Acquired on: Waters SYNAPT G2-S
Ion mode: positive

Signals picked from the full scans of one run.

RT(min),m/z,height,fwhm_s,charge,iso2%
20.65,848.732,3.8e2,20,-,-
20.65,118.000,6.6e2,8,-,-
20.65,814.242,6.6e2,11,-,-
20.65,457.178,5.2e2,6,-,-
20.65,920.287,5.2e2,6,2,-
20.65,975.279,3.8e2,17,-,-
20.68,668.237,6.7e2,6,-,-
20.68,1080.307,4.7e2,20,-,-
20.68,305.076,3.6e2,29,-,-
20.68,165.105,3.3e2,11,-,-
20.75,1106.311,3.9e2,14,-,-
20.75,361.176,3.5e2,11,-,-
20.75,822.723,3.5e2,11,-,-
20.76,304.287,4.4e2,7,-,-
20.76,213.092,3.4e2,8,-,-
20.77,135.071,3.5e2,10,-,-
20.78,241.229,4.3e2,4,-,-
20.78,1132.313,3.7e2,6,-,-
20.78,301.277,3.3e2,10,-,-
20.79,1105.810,3.3e2,36,-,-
20.81,1106.808,5.3e2,14,-,-
20.81,367.109,4.8e2,24,-,-
20.81,1134.303,3.9e2,5,-,-
20.81,953.785,3.4e2,13,-,-
20.82,824.726,4.2e2,11,-,-
20.82,301.274,5.9e2,4,-,-
20.82,1079.312,5.1e2,10,-,-
20.82,945.781,5.0e2,14,-,-
20.82,839.744,4.7e2,4,-,-
20.82,361.080,4.2e2,4,-,-
20.82,457.174,3.6e2,18,-,-
20.83,656.223,6.9e2,6,1,-
20.83,332.152,4.9e2,2,-,-
20.83,947.285,4.1e2,14,-,-
20.83,217.043,3.8e2,12,-,-
20.83,1053.808,3.4e2,2,-,-
20.83,338.085,5.5e2,23,-,-
20.83,371.313,3.8e2,6,-,-
20.83,697.259,3.8e2,13,-,-
20.83,340.177,3.4e2,4,-,-
20.84,232.094,3.8e2,6,-,-
20.84,921.781,3.6e2,5,-,-
20.84,142.036,3.6e2,9,-,-
20.84,1081.308,3.5e2,22,-,-
20.84,152.115,3.4e2,79,-,-
20.84,293.076,3.3e2,3,-,-
20.84,111.025,4.3e2,4,-,-
20.85,389.113,5.7e2,9,-,-
20.85,1079.811,5.1e2,7,-,-
20.88,814.748,5.4e2,20,-,-
20.88,841.249,4.6e2,21,-,-
20.88,972.276,4.4e2,12,-,-
20.88,329.304,4.4e2,12,-,-
20.88,1106.317,3.3e2,10,-,-
20.88,947.274,5.3e2,6,-,-
20.88,255.221,3.9e2,14,-,-
20.95,948.279,4.4e2,18,-,-
20.95,171.145,3.7e2,38,-,-
20.99,954.781,3.9e2,10,-,-
20.99,485.201,3.8e2,26,-,-
20.99,972.783,3.4e2,11,2,-
21.00,920.279,6.9e2,8,1,-
21.00,98.975,3.8e2,28,-,-
21.00,354.099,3.4e2,9,-,-
21.00,974.281,5.3e2,10,-,-
21.00,237.050,4.2e2,3,-,-
21.00,180.994,3.6e2,28,-,-
21.00,796.705,3.2e2,15,-,-
21.00,365.178,3.2e2,15,-,-
21.01,293.043,3.9e2,3,-,-
21.02,332.151,4.0e2,9,-,-
21.02,179.051,3.3e2,15,-,-
21.02,130.132,6.0e2,13,-,-
21.02,238.019,4.3e2,30,-,-
21.02,348.181,4.0e2,8,-,-
21.02,1186.330,3.6e2,19,-,-
21.02,974.781,3.6e2,25,-,-
21.02,135.570,3.6e2,34,-,-
21.02,815.244,3.2e2,15,2,-
21.05,126.101,5.7e2,5,-,-
21.05,165.104,4.3e2,5,-,-
21.05,1052.805,3.2e2,8,-,-
21.05,919.777,3.3e2,14,-,-
21.08,822.717,4.0e2,8,-,-
21.08,1106.307,3.5e2,9,-,-
21.08,323.171,3.3e2,12,-,-
21.09,351.100,5.8e2,23,-,-
21.09,945.777,5.3e2,15,2,-
21.09,902.775,3.7e2,14,-,-
21.09,277.112,3.4e2,3,-,-
21.09,794.690,3.3e2,10,-,-
21.09,192.071,4.9e2,1,-,-
21.09,132.018,3.8e2,6,-,-
21.09,239.018,3.3e2,8,-,-
21.10,246.072,4.8e2,20,-,-
21.10,947.272,4.7e2,6,-,-
21.10,301.275,4.6e2,20,-,-
21.10,361.352,3.7e2,8,-,-
21.10,786.748,3.5e2,4,-,-
21.10,269.107,3.2e2,15,-,-
